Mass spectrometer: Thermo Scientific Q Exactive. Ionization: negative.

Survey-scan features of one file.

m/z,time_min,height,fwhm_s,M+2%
192.066,3.52,1.7e5,8,-
480.309,3.52,1.4e5,7,-
250.981,3.58,4.8e5,9,-
241.073,3.58,2.4e5,8,-
252.978,3.58,1.8e5,9,-
153.981,3.58,2.0e5,68,-
119.947,3.61,1.1e5,22,-
208.934,3.61,5.1e5,10,-
210.931,3.61,2.1e5,9,-
96.977,3.61,1.2e5,41,-
96.009,3.65,1.5e5,69,-
86.025,3.69,1.6e5,175,-
157.996,3.69,1.2e5,2,-
155.027,3.70,1.0e5,136,-
292.622,3.71,1.8e5,14,-
293.630,3.71,1.2e5,11,-
119.976,3.71,2.1e5,50,-
330.919,3.71,1.1e5,29,-
279.614,3.77,6.6e5,24,-
286.622,3.77,1.6e5,13,-
135.971,3.79,3.4e5,66,-
157.996,3.81,1.7e5,5,-
138.875,3.81,1.2e5,38,-
140.919,3.83,1.5e5,28,-
136.877,3.83,1.1e5,39,-
158.123,3.83,1.5e5,5,-
221.104,3.84,1.3e5,46,-
186.103,3.86,5.6e5,171,-
130.066,3.86,3.3e5,30,-
284.267,3.87,8.7e5,18,-
281.248,3.87,4.0e5,19,-
155.061,3.87,1.1e5,31,-
145.048,3.88,2.4e5,27,-
142.917,3.89,1.6e5,31,-
135.045,3.90,4.6e5,90,-
158.124,3.90,1.5e5,5,-
279.233,3.91,4.0e5,14,-
769.502,3.91,1.6e5,7,-
269.248,3.95,1.4e5,13,-
280.622,3.95,3.0e5,13,-
83.025,3.97,4.1e5,56,-
278.606,3.97,1.4e5,14,-
158.125,3.97,1.2e5,9,-
248.080,3.98,1.5e5,8,-
157.998,4.00,1.2e5,3,-
365.246,4.01,1.6e5,21,-
558.333,4.01,1.5e5,31,-
393.277,4.01,1.3e5,18,32
241.217,4.04,1.3e5,14,-
447.134,4.05,3.0e5,10,-
227.201,4.07,4.0e5,12,-
221.082,4.08,1.2e5,10,-
221.154,4.11,2.2e5,11,-
375.099,4.11,1.3e5,10,-
268.930,4.12,3.3e5,21,-
236.105,4.12,3.3e5,9,-
208.986,4.12,2.1e5,22,-
373.102,4.12,1.2e5,12,-
356.171,4.12,1.1e5,10,-
253.123,4.13,1.1e5,8,-
294.601,4.13,1.0e5,16,-
295.609,4.13,6.5e5,15,-
270.928,4.13,3.1e5,23,-
161.009,4.15,8.7e5,22,-
199.170,4.15,5.1e5,11,-
379.015,4.15,1.5e5,14,-
531.299,4.15,1.4e5,14,-
159.030,4.17,4.7e5,17,-
164.035,4.17,1.3e5,22,-
190.014,4.18,3.3e5,15,-
160.040,4.18,1.5e5,36,-
185.154,4.18,1.0e5,17,-
223.996,4.19,7.4e5,12,-
127.999,4.19,1.2e5,12,-
244.137,4.19,1.0e5,7,-
225.994,4.21,2.4e5,12,-
264.008,4.22,3.1e5,20,-
71.013,4.23,4.9e5,65,-
287.612,4.23,2.5e5,20,-
172.040,4.25,4.6e5,11,-
235.181,4.25,1.4e5,10,-
155.108,4.25,1.3e5,6,-
179.035,4.25,4.5e5,8,-
106.041,4.25,1.6e5,10,-
288.620,4.25,1.5e5,15,-
167.035,4.26,1.4e5,9,-
246.992,4.26,1.3e5,12,-
148.040,4.27,4.8e5,122,-
177.040,4.27,3.4e5,12,-
417.231,4.27,2.3e5,7,-
107.050,4.27,1.6e5,12,-
200.050,4.27,1.4e5,9,-
271.228,4.27,1.2e5,6,-
163.076,4.27,1.1e5,7,-
145.040,4.27,1.3e5,15,-
130.996,4.28,1.2e5,52,-
333.091,4.29,4.9e5,6,-
192.049,4.29,3.0e5,7,-
369.068,4.29,1.3e5,6,-
531.272,4.29,1.1e5,6,-
